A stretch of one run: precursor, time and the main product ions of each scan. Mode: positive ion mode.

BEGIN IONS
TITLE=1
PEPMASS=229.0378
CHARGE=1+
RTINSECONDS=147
69.0698 5
70.0652 7
72.0810 5
93.0706 5
107.0854 5
119.0015 5
141.0106 4
163.0242 26
185.0359 68
189.0427 4
207.0495 100
210.9707 4
END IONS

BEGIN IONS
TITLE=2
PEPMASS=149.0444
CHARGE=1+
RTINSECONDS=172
73.0472 8
75.0263 4
91.0575 28
93.0369 14
105.0335 100
149.0451 81
END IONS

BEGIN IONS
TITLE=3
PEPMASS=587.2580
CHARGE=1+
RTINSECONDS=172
145.0172 5
163.0277 19
189.0434 17
207.0540 33
233.0696 56
251.0800 26
259.0848 5
277.0953 45
303.1108 9
321.1218 15
347.1379 7
365.1487 6
453.2011 4
497.2265 8
541.2529 100
542.2566 11
END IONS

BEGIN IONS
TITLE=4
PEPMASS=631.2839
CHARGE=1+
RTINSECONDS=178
100.9910 4
145.0168 7
163.0277 25
189.0434 25
207.0539 47
233.0695 75
251.0800 36
259.0851 9
277.0953 59
303.1107 10
321.1218 21
347.1379 8
365.1483 11
391.1634 7
409.1747 4
541.2524 9
585.2794 100
586.2825 13
END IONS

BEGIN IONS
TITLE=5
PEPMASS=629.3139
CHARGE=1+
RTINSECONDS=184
163.0280 1
189.0431 1
207.0542 2
233.0697 3
251.0799 1
277.0945 2
321.1231 1
485.3017 2
629.3150 100
END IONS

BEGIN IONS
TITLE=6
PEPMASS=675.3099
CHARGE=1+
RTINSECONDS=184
119.0016 7
145.0168 6
163.0278 36
181.0383 6
189.0435 30
207.0540 62
233.0697 96
251.0801 51
259.0849 11
277.0953 70
303.1107 10
321.1217 23
347.1370 9
365.1484 15
391.1637 8
409.1744 9
435.1902 7
585.2802 7
629.3060 100
630.3076 12
END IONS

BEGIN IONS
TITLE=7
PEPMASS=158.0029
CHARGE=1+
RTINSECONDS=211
78.9972 7
97.0076 39
106.9919 43
125.0025 100
END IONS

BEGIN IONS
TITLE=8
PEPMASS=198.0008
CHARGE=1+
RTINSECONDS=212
106.9919 8
125.0025 18
156.9743 8
158.0029 10
174.9849 100
176.0132 5
179.9903 4
198.0009 38
END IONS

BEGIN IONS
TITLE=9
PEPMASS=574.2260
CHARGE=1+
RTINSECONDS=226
89.0597 5
154.9321 11
172.9427 36
190.9532 27
195.9586 25
213.9692 18
371.1893 7
389.2000 21
451.1453 11
469.1567 100
470.1599 10
487.1672 22
END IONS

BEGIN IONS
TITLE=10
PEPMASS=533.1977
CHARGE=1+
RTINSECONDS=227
87.0418 10
89.0575 46
126.0192 5
131.0827 5
133.0830 32
133.0943 5
154.9293 9
157.0982 5
159.1139 9
172.9396 33
177.1090 10
190.9501 29
195.9586 20
213.1638 9
213.9694 17
239.1791 11
253.1950 6
279.2102 6
297.2208 10
371.1892 7
389.2001 29
451.1445 10
453.1879 14
459.2809 4
469.1565 100
470.1588 8
487.1674 33
END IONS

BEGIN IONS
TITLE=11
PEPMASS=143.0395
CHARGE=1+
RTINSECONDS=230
56.9652 8
70.0128 18
79.0180 100
84.9597 48
88.0231 38
97.0075 13
102.0129 5
102.9701 11
120.0235 63
120.9807 5
END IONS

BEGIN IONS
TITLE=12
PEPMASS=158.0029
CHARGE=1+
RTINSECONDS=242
78.9972 10
97.0076 39
106.9919 51
125.0025 100
END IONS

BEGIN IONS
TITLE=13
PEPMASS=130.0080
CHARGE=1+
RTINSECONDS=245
78.9972 13
87.0041 25
88.9526 11
97.0076 100
113.9637 9
120.0236 27
END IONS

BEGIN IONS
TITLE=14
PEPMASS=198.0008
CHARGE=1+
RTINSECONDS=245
97.0076 5
106.9919 15
125.0025 34
156.9744 7
158.0029 18
174.9850 100
176.0134 10
179.9901 4
198.0009 41
END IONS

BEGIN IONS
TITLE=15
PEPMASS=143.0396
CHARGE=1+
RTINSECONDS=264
56.9652 6
70.0128 17
79.0180 100
84.9597 33
88.0231 38
97.0075 7
102.9702 8
120.0235 34
END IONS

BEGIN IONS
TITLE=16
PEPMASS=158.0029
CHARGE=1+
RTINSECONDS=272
78.9971 8
97.0076 38
102.0913 10
106.9919 45
125.0025 100
END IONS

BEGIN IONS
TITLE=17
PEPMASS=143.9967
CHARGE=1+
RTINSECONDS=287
56.9652 13
70.0128 17
79.0180 100
84.9597 63
88.0231 44
97.0075 6
102.9702 14
120.0235 22
120.9807 6
121.9660 11
122.0191 8
END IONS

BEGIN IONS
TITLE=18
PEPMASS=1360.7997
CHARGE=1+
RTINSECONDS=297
429.2280 5
447.2415 59
448.2451 17
465.2524 100
466.2560 28
483.2642 5
855.5294 7
END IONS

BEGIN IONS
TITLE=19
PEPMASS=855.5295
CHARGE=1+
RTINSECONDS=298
81.0326 6
89.0587 5
355.2634 7
411.2208 7
429.2330 10
447.2460 100
448.2495 11
465.2525 72
466.2556 9
END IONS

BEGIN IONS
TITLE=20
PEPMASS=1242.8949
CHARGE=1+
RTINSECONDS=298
337.2527 5
355.2634 100
356.2669 8
373.2739 70
374.2774 5
391.2853 5
426.3216 34
END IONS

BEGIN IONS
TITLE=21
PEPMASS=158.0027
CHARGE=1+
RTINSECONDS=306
78.9972 7
97.0076 38
106.9919 40
125.0025 100
END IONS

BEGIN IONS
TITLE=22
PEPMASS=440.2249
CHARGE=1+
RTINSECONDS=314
56.9653 34
171.1380 25
287.1889 4
335.1557 24
353.1671 100
354.1703 8
369.2789 6
371.1776 24
376.1826 4
END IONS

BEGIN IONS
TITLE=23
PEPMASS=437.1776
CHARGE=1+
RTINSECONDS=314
373.1355 21
391.1464 100
392.1495 8
396.1511 5
409.1572 12
414.1634 17
432.1745 6
END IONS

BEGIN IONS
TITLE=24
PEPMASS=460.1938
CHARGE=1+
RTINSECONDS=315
373.1355 24
391.1462 100
392.1492 8
396.1514 7
409.1566 9
414.1620 17
END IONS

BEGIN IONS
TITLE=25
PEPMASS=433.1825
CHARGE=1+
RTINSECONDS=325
351.1278 8
369.1402 9
378.1459 13
387.1512 77
387.6529 9
388.1537 7
405.1617 100
406.1649 9
423.1720 10
END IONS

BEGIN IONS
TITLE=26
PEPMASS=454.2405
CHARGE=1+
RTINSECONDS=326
56.9652 32
89.0597 4
349.1719 26
367.1826 100
368.1857 7
385.1930 18
387.1513 4
407.1600 5
END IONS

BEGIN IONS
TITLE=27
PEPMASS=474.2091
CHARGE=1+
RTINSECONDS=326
351.1275 5
369.1397 5
387.1512 41
405.1618 100
406.1649 8
410.1666 5
423.1721 9
428.1774 14
END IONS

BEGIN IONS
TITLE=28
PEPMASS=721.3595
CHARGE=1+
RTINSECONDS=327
89.0597 4
232.9793 4
250.9896 8
386.2903 7
387.1513 31
405.1619 100
406.1656 7
423.1726 12
447.1873 4
583.3499 7
601.3601 15
699.3273 4
END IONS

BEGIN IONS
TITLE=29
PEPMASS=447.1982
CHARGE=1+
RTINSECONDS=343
249.1849 4
365.1440 7
383.1557 10
392.1613 7
401.1671 72
401.6680 6
402.1703 6
419.1776 100
420.1808 8
437.1881 10
442.1932 4
END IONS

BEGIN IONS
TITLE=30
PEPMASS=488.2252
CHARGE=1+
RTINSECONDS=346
365.1432 7
383.1559 10
401.1671 73
402.1701 6
419.1775 100
420.1806 8
424.1825 6
437.1878 9
442.1931 10
END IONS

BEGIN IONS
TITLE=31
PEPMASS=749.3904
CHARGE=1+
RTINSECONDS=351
89.0597 8
133.0860 4
232.9791 5
250.9895 9
365.1431 5
383.1555 6
401.1670 54
402.1698 5
419.1774 100
420.1811 7
437.1881 11
451.2150 4
611.3803 10
629.3909 12
END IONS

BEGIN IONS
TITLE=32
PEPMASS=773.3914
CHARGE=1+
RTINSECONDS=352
89.0586 13
133.0859 9
232.9789 5
250.9895 9
365.1441 7
383.1555 8
401.1669 64
402.1701 5
419.1774 100
420.1805 8
437.1881 10
611.3795 9
629.3911 9
END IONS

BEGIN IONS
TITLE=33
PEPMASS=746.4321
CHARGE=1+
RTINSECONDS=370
163.0277 6
207.0540 9
233.0696 11
251.0799 5
277.0955 4
649.4498 100
650.4531 12
END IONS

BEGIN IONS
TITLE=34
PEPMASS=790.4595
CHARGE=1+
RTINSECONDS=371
163.0278 6
189.0432 4
207.0539 9
233.0695 11
251.0801 5
277.0952 6
693.4759 100
694.4798 16
END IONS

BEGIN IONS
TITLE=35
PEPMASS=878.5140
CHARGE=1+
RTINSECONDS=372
89.0597 8
163.0278 15
189.0436 8
207.0540 20
233.0696 19
251.0802 9
277.0952 11
781.5283 100
782.5323 18
END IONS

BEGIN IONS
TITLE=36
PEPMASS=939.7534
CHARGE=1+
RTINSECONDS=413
321.2098 38
339.2209 100
340.2241 6
357.2315 75
358.2347 5
375.2421 6
639.4877 29
END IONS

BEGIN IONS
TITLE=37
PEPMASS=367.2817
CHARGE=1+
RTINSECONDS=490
55.0548 3
57.0704 3
67.0545 4
69.0702 5
81.0701 10
83.0854 4
95.0853 10
97.1013 2
109.1013 4
119.0861 4
121.1010 9
123.1162 4
133.0864 2
133.1008 8
135.0799 3
135.1168 4
147.1166 3
149.1325 2
159.1171 3
161.1326 3
173.1328 3
275.1996 13
339.2195 8
367.2816 100
END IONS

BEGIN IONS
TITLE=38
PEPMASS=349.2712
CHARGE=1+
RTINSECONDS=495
349.1834 15
349.2713 100
END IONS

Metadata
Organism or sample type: Homo sapiens
Acquired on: Q Exactive
Study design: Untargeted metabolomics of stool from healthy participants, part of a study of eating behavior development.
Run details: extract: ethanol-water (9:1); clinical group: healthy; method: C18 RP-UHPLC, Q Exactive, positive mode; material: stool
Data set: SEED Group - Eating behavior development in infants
